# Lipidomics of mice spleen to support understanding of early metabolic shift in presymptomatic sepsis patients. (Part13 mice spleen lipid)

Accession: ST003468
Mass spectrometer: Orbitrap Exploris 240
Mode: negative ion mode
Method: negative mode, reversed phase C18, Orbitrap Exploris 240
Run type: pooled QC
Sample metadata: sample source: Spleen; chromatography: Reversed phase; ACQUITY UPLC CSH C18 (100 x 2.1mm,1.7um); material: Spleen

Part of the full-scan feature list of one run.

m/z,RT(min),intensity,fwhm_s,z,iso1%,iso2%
844.014,6.08,1.0e5,3,1,85,-
856.040,6.09,6.5e5,4,1,57,52
249.978,6.09,5.7e5,3,-,-,-
874.100,6.09,3.7e5,3,1,64,58
784.512,6.09,2.0e5,9,-,-,-
207.976,6.09,1.5e5,14,-,-,-
817.152,6.09,1.5e5,5,-,-,-
231.932,6.09,1.3e5,6,-,-,-
880.123,6.09,1.2e5,3,-,-,-
824.547,6.10,5.7e5,14,-,-,-
719.149,6.10,4.5e5,6,1,54,94
918.547,6.10,4.0e5,7,1,55,-
980.517,6.10,2.2e5,8,1,59,26
840.532,6.10,1.9e5,7,1,64,-
1058.131,6.10,1.7e5,3,-,-,-
883.534,6.10,1.6e5,7,-,-,-
854.495,6.10,1.1e5,7,1,53,-
908.517,6.10,1.0e5,5,-,-,-
991.108,6.11,1.7e5,8,-,-,-
820.512,6.11,1.4e5,7,-,-,-
990.109,6.11,1.4e5,10,-,-,-
986.534,6.11,1.2e5,6,-,-,-
226.966,6.11,1.0e5,45,-,-,-
593.122,6.12,3.7e5,6,1,48,47
1026.114,6.12,2.6e5,8,-,-,-
965.109,6.12,2.0e5,9,-,-,-
1034.090,6.12,1.4e5,10,-,-,-
365.884,6.12,1.3e5,33,-,-,-
964.191,6.12,9.5e4,8,-,-,-
945.202,6.13,5.6e5,8,-,-,-
1020.081,6.13,2.8e5,8,-,-,-
919.183,6.13,2.6e5,8,-,-,-
989.209,6.13,2.5e5,7,1,81,-
922.105,6.13,1.9e5,6,-,-,-
924.104,6.13,1.8e5,5,-,-,-
745.502,6.13,1.6e5,8,-,-,-
785.516,6.13,1.3e5,10,-,-,-
974.141,6.13,1.3e5,8,-,-,-
922.180,6.14,1.8e5,6,1,93,-
1002.086,6.14,1.4e5,10,-,-,-
1010.111,6.14,1.3e5,9,-,-,-
387.097,6.15,6.1e5,6,1,25,27
297.047,6.15,5.7e5,5,1,21,18
736.492,6.15,5.2e5,6,1,49,-
203.074,6.15,2.7e5,8,-,-,-
1027.115,6.15,2.6e5,6,1,78,-
964.110,6.15,2.0e5,8,-,-,-
940.213,6.15,1.3e5,5,-,-,-
950.115,6.15,1.2e5,6,-,-,-
1045.119,6.15,1.2e5,8,-,-,-
421.226,6.15,1.1e5,14,-,-,-
418.894,6.15,1.1e5,8,-,-,-
949.112,6.15,1.1e5,6,-,-,-
938.212,6.15,9.7e4,6,-,-,-
225.025,6.17,6.1e5,6,-,-,-
1016.085,6.17,5.2e5,8,1,77,106
946.203,6.17,4.6e5,7,-,-,-
991.191,6.17,3.2e5,8,1,68,50
997.160,6.17,3.1e5,7,1,77,81
939.160,6.17,2.4e5,6,1,67,68
921.106,6.17,2.2e5,6,-,-,-
913.191,6.17,2.1e5,7,-,-,-
931.132,6.17,1.9e5,6,1,64,-
902.215,6.17,1.8e5,6,-,-,-
1015.164,6.17,1.7e5,9,1,99,-
201.071,6.17,1.7e5,7,-,-,-
859.533,6.17,1.6e5,8,1,61,-
989.108,6.17,1.4e5,10,-,-,-
1035.092,6.17,1.3e5,10,-,-,-
962.134,6.17,1.3e5,6,-,-,-
911.194,6.17,1.3e5,7,-,-,-
638.833,6.17,1.1e5,10,-,-,-
491.359,6.17,1.0e5,5,-,-,-
992.109,6.17,1.0e5,8,-,-,-
893.155,6.18,3.7e5,5,1,68,72
983.077,6.18,2.9e5,9,1,38,-
923.103,6.18,2.1e5,7,-,-,-
954.077,6.19,3.0e5,10,1,57,-
921.180,6.19,2.9e5,8,-,-,-
920.184,6.19,2.0e5,7,-,-,-
1011.113,6.19,1.6e5,8,-,-,-
907.210,6.19,1.2e5,5,-,-,-
965.187,6.19,1.2e5,4,-,-,-
1046.120,6.19,1.2e5,9,-,-,-
576.863,6.19,1.1e5,11,-,-,-
992.050,6.20,5.1e5,10,1,81,-
876.575,6.20,1.8e5,8,1,44,-
1017.160,6.20,1.8e5,9,1,55,-
1060.133,6.20,1.4e5,8,-,-,-
960.137,6.20,1.4e5,8,-,-,-
1021.081,6.20,1.2e5,8,-,-,-
979.077,6.21,4.0e5,10,1,78,107
1036.088,6.21,1.5e5,10,1,90,-
747.517,6.25,1.1e5,8,1,58,-
769.149,6.26,2.2e5,5,1,54,-
778.043,6.27,3.1e5,3,1,40,67
790.071,6.27,2.2e5,3,-,-,-
788.073,6.27,2.0e5,5,-,-,-
789.073,6.27,1.7e5,3,-,-,-
489.828,6.27,1.3e5,10,-,-,-
